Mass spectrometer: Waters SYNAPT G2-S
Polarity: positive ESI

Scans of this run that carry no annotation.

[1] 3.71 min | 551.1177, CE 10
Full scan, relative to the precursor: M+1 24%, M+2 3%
145.0286 100
163.0358 97
397.0781 71
397.7924 69
374.0700 63
491.1329 57
332.8699 53
302.0005 45
393.0427 37
507.1449 37
83.9774 31
393.0557 31
102.0997 29
135.0456 29
360.9563 29
421.7729 29
74.0526 27
325.2772 27

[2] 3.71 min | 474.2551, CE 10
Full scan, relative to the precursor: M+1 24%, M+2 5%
474.2566 100
222.1118 80
193.9787 13
456.2451 12
331.0573 11
223.1144 9
236.1293 8
434.9621 8
100.9673 7
163.0365 7
210.0281 6
317.9400 4
189.0488 4
243.0264 4
218.9928 4
237.9666 4
236.9096 4
71.9918 3

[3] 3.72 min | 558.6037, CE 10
117.0355 100
135.0440 100
222.9983 97
308.0423 88
335.0257 85
293.0345 76
364.0325 61
369.8516 61
553.5180 61
200.9641 58
337.0287 48
490.5323 48
122.0991 45
332.2314 45
373.0197 45
491.8296 45
533.2224 45
143.9542 45

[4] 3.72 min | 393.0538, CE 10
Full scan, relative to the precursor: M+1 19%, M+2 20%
372.9512 100
105.0350 93
185.0198 76
330.0991 66
187.1032 52
272.2123 52
89.8702 48
96.9737 48
351.7007 48
368.0382 48
388.8922 48

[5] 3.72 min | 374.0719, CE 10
163.0393 100
190.8709 83
197.0342 78
198.9951 78
313.0689 54
192.9480 49
293.0262 49
147.0438 44
160.8471 39
236.8723 37
328.3826 37
66.9006 34
129.0659 34

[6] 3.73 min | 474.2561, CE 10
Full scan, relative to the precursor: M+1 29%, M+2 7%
474.2501 100
218.9955 37
386.9616 27
471.2172 20
181.9517 19
190.9285 16
222.1148 15
402.2071 15
332.3905 13
363.0429 13
397.6878 13
305.7462 12
451.4353 12
122.9069 11
227.1228 11
423.3311 11

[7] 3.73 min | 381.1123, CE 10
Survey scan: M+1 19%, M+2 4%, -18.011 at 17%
381.1073 100
147.0443 75
163.0436 46
124.9917 36
161.0224 32
336.0249 26
85.9452 25
200.9801 25
303.0163 25
56.0312 20
332.1710 20
161.1112 18
167.1954 18
182.9524 18
186.0887 18
282.7992 18
351.2623 18

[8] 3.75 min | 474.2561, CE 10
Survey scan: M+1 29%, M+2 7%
201.0051 100
214.0341 79
337.7029 74
217.9815 70
467.8871 60
231.9761 57
267.9892 47
283.9832 40
165.0573 40
76.0871 34
67.0980 32
219.0959 32
223.1153 32
227.7523 32
240.1379 32
258.1659 32
286.8150 32
344.9262 32

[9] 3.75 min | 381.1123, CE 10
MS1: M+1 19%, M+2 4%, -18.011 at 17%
163.0343 100
174.9757 80
343.9301 77
308.0198 70
381.1158 70
219.9808 67
246.0034 63
73.9983 60
319.7552 53
324.2543 53
129.8940 50
217.0866 50
256.9292 47
331.2561 47

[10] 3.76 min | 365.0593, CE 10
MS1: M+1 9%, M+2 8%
261.1161 100
166.1233 74
244.9659 74
317.0878 70
319.0408 68
174.0304 64
282.1436 64
288.8413 49
229.8183 45
204.9750 43
271.0243 40
132.1467 34
295.2712 34
86.9297 32
316.7227 32
355.2339 32

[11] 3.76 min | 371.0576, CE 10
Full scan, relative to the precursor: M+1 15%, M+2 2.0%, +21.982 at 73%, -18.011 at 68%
179.0347 100
325.0494 51
167.0296 27
159.0445 27
135.0452 21
246.0475 18
300.0815 17
234.0517 16
180.0333 16
295.9138 15
335.0331 14
161.0529 13
356.0710 12
161.0226 12
306.9180 12
58.9055 11
371.0587 11
155.0466 10

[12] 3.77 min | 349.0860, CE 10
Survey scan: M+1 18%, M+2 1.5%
179.0331 100
335.1513 27
255.0754 21
68.9949 20
279.0467 19
123.0450 15
132.9389 13
111.8830 11
